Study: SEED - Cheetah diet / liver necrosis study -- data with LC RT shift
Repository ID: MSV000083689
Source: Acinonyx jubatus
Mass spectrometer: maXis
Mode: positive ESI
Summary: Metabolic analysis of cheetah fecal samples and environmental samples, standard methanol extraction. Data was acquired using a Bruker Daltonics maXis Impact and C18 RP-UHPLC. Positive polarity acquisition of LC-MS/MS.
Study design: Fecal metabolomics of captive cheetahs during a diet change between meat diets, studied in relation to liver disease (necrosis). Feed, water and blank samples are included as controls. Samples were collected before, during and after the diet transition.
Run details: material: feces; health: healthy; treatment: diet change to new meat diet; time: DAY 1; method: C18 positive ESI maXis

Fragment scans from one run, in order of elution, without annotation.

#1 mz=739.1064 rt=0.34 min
100.0750=10.7
101.0594=44.7
102.0632=2.8
118.0862=100.0
119.0899=5.1
162.0532=2.5
540.0109=3.3
622.0298=65.7
623.0336=9.8

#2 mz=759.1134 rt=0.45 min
121.0650=37.8
122.0690=3.3
138.0907=11.6
139.0947=1.8
477.9939=1.4
540.0093=3.0
622.0289=100.0
623.0336=15.1
624.0330=2.0

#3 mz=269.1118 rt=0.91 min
84.0825=7.5
110.0716=4.3
119.0516=4.4
136.0648=16.5
137.0455=100.0
138.0469=7.2
152.0569=21.0
153.0612=8.1
169.0201=4.2
237.1202=4.0

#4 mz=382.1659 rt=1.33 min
84.9606=6.8
102.9706=1.4
138.0235=7.9
156.0331=10.3
174.0436=6.8
184.0287=94.5
185.0309=6.6
186.0307=1.7
192.0604=2.0
202.0392=100.0
203.0407=6.3
204.0422=2.0
220.0488=24.8
221.0506=3.3
237.0933=1.8
255.1012=2.1
283.0985=15.2
301.1059=2.7

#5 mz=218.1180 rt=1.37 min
84.9593=10.7
100.0761=8.5
100.9688=3.6
118.9426=5.2
119.0492=4.4
122.0578=100.0
128.0544=10.5
137.0594=38.8
138.0228=8.9
146.0659=24.1
156.0114=13.8
156.0328=32.1
172.0030=5.8
174.0436=15.1
176.9802=6.2
185.9810=3.5
190.0201=4.1
192.0535=5.5

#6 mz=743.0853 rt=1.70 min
105.0706=21.2
106.0734=3.4
122.0569=6.3
122.0974=22.7
449.8001=3.1
621.9481=3.8
622.0289=100.0
623.0311=8.0
644.0089=49.0
645.0131=8.0

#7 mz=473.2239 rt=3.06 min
70.0661=3.0
116.0709=15.9
122.0601=2.5
157.0977=1.7
161.0723=3.4
166.0491=2.7
167.0815=1.7
195.0763=65.2
196.0788=7.8
213.0886=3.1
215.1419=2.1
223.0714=100.0
224.0748=13.0
232.1460=2.1
294.1449=10.0
295.1492=2.9
322.1406=6.2
323.1438=1.7

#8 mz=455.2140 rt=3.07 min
70.0661=7.5
110.0717=4.0
116.0712=13.7
126.0567=3.9
128.0725=5.2
129.1045=4.2
157.0959=3.6
161.0724=9.9
167.0788=3.5
185.0894=3.4
195.0766=68.2
196.0813=5.7
213.0879=5.0
223.0713=100.0
224.0740=13.6
228.1332=4.2
294.1506=12.0
322.1371=6.9

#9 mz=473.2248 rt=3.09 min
70.0658=2.5
116.0709=16.8
122.0610=2.6
161.0722=1.5
166.0505=3.2
179.0793=1.5
187.1089=2.7
195.0768=68.2
196.0797=8.4
213.0870=3.6
223.0715=100.0
224.0750=13.0
232.1443=3.1
241.0837=1.6
294.1455=10.7
295.1489=1.8
322.1394=6.1
323.1479=1.4

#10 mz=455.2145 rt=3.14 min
70.0665=2.1
116.0709=14.3
122.0611=3.0
133.0763=1.8
149.0722=1.6
161.0710=2.5
166.0500=2.5
167.0828=1.7
179.0817=1.9
195.0770=83.6
196.0801=9.4
213.0875=2.9
223.0717=100.0
224.0750=12.7
232.1458=3.2
294.1448=9.6
322.1396=5.8
323.1438=1.6

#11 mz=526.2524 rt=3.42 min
70.0664=9.8
72.0817=8.1
86.0977=8.2
116.0713=23.0
120.0798=7.9
126.0564=13.9
136.0769=9.1
173.0916=7.9
213.1229=9.1
217.1187=72.4
237.0874=14.3
266.1141=45.9
267.1159=9.1
294.1099=100.0
295.1098=9.6
314.1711=83.0
365.1834=26.4
393.1764=18.7

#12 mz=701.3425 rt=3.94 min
86.0968=16.6
104.0525=15.0
159.0582=23.4
162.0571=12.4
189.0858=9.1
220.1331=34.8
225.1603=11.4
230.1115=9.1
245.1878=21.5
247.1441=9.4
248.0723=9.4
248.1292=26.4
267.1163=45.6
275.1373=16.2
293.0960=100.0
294.0986=15.1
295.0927=8.3
406.1786=23.6

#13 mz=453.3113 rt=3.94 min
86.0994=5.5
110.0682=3.8
116.0692=4.3
126.0204=5.7
130.0669=3.9
136.0763=11.5
173.1311=4.6
183.1486=6.2
185.1683=4.3
253.0411=4.1
354.6784=5.1
363.6627=4.6
382.2396=7.2
384.1989=4.1
384.2548=100.0
385.2575=30.5
395.0061=4.5
453.3118=50.2

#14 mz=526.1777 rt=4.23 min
369.1809=3.6
370.1796=2.0
387.1854=10.9
388.1883=2.7
405.1995=6.7
406.2018=2.5
423.2119=3.9
443.1425=2.7
467.1385=4.3
473.1481=2.1
485.1509=59.0
486.1565=11.2
487.1593=4.6
503.1622=100.0
504.1653=22.3
505.1620=8.4
507.1530=2.1
521.1760=6.3

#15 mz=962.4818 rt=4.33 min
342.1286=85.1
429.1625=30.5
441.1966=45.9
554.2822=18.3
585.2522=16.3
615.2426=30.4
616.2443=21.0
671.3623=45.1
672.3636=22.3
704.3257=18.6
714.3106=36.9
715.3124=23.2
732.3181=81.0
733.3220=36.4
827.3893=17.0
845.4045=57.5
846.4080=21.1
962.4846=100.0

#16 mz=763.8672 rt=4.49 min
130.0636=5.8
159.0920=16.1
185.1639=4.9
187.1082=7.8
188.0682=4.8
205.0987=5.7
213.1611=6.5
302.1505=100.0
303.1563=21.3
416.1458=5.3
428.1944=13.7
463.1862=5.0
470.1579=5.2
586.2462=10.0
601.2579=5.5
699.3376=6.7
729.3358=14.2
730.3300=9.2

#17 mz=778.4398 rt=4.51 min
86.0973=28.3
120.0803=25.3
136.0740=16.0
187.1070=31.1
215.1396=100.0
300.1541=50.1
318.1846=28.3
368.1600=53.0
369.1618=11.9
413.2372=13.6
431.2647=20.1
436.2236=21.9
453.2477=25.4
481.2458=41.2
482.2394=13.7
549.3077=13.4
566.3361=26.8
594.3269=24.0

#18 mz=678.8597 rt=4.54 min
70.0674=5.1
183.1476=10.7
197.1296=8.1
211.1445=13.7
229.1557=100.0
230.1619=17.0
231.1605=9.9
247.1418=5.4
298.1692=5.1
383.1804=5.3
429.2683=17.4
441.1768=4.3
447.2739=4.3
478.1143=4.4
518.2390=4.7
536.2287=9.2
537.2366=6.1

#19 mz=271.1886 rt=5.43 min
195.1393=10.2
201.0593=4.4
271.1870=100.0

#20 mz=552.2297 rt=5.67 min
120.0801=19.0
166.0858=22.2
317.2257=17.6
335.2377=36.8
353.2502=12.1
395.2269=58.8
396.2310=23.1
413.2366=100.0
414.2398=24.4
431.2444=28.3
449.2610=12.3
493.1928=57.2
494.1965=25.0
511.2047=78.0
512.2066=20.0
529.2137=64.0
530.2134=13.8
547.2218=18.3

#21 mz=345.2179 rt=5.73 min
123.0535=7.5
146.0612=24.6
147.0563=24.4
161.0716=16.0
162.0559=16.7
170.0598=10.1
172.0412=7.4
180.1008=22.8
184.0749=8.2
185.0729=8.2
206.0682=20.7
207.0733=8.3
216.0634=7.1
219.0765=23.9
284.1997=45.5
285.1959=100.0
286.2007=22.9
345.2183=45.8

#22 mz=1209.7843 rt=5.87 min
413.2697=4.3
435.2534=2.1
817.4935=20.7
818.4345=1.9
818.4948=7.4
819.5102=100.0
820.3979=2.1
820.5132=50.2
821.5182=22.1
822.5163=5.5
823.5095=2.6
1099.4901=1.9

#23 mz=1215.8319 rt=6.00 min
435.2514=2.2
805.5291=2.0
819.5084=19.1
820.5114=17.1
821.3916=1.2
821.5245=86.1
822.5279=46.1
823.5390=100.0
824.5435=48.6
825.5435=16.3
826.5463=4.3
827.5389=2.9
828.5423=1.2
1213.8142=1.3
1215.8210=1.1

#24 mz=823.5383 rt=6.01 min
429.2443=48.8
430.2487=24.1
431.2441=15.7
435.2503=43.7
447.2436=22.0
449.2600=11.5
465.2531=29.6
466.2561=7.5
624.3677=23.9
624.8734=27.6
625.3775=21.9
632.3525=7.8
632.8649=7.8
805.5154=14.6
806.5289=12.5
820.5176=16.2
821.5209=100.0
823.5363=41.3

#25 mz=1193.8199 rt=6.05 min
413.2670=100.0
414.2704=25.8
415.2732=4.2
431.2772=2.7
605.3963=6.8
605.8978=5.3
606.3999=2.4
803.5433=13.1
804.5460=6.8
805.5486=2.0

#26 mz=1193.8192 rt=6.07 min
411.2508=1.2
413.2668=100.0
414.2705=25.1
415.2737=4.0
431.2778=3.0
605.3993=1.0
605.9004=1.2
803.5418=10.2
804.5466=5.3
805.5480=1.6

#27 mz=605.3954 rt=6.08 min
325.2528=20.1
355.2646=19.0
371.2579=20.2
400.2457=46.1
400.7462=27.8
408.2425=74.5
408.7442=41.0
409.2500=83.6
409.7499=38.8
417.2455=29.7
417.7480=18.6
418.2529=35.0
426.2528=100.0
426.7537=50.3
427.2184=35.7
427.2539=21.4
445.2264=52.4
446.2297=18.0

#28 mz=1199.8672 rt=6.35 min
357.2798=1.7
413.2672=9.2
414.2699=2.7
415.2829=100.0
416.2864=25.7
417.2891=4.1
433.2935=11.9
434.2969=3.0
608.4200=1.5
608.9208=1.2
807.5748=16.4
808.5782=8.7
809.5812=2.3

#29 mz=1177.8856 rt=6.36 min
195.1385=1.2
321.2583=1.1
339.2692=8.0
340.2727=2.2
355.2637=2.0
357.2798=100.0
358.2830=34.4
359.2861=4.3
373.2746=2.9
375.2899=21.6
376.2935=5.8
393.3001=2.4
767.5818=3.2
768.5867=1.7
783.5769=1.5
785.5929=15.2
786.5963=7.9
787.5995=2.2

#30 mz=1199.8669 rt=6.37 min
357.2798=2.4
413.2672=56.2
414.2705=16.4
415.2827=100.0
416.2862=26.5
417.2890=4.3
433.2936=12.1
434.2979=3.1
608.4180=1.5
608.9201=1.3
805.5585=1.7
806.5607=1.2
807.5747=15.8
808.5781=8.3
809.5814=2.4
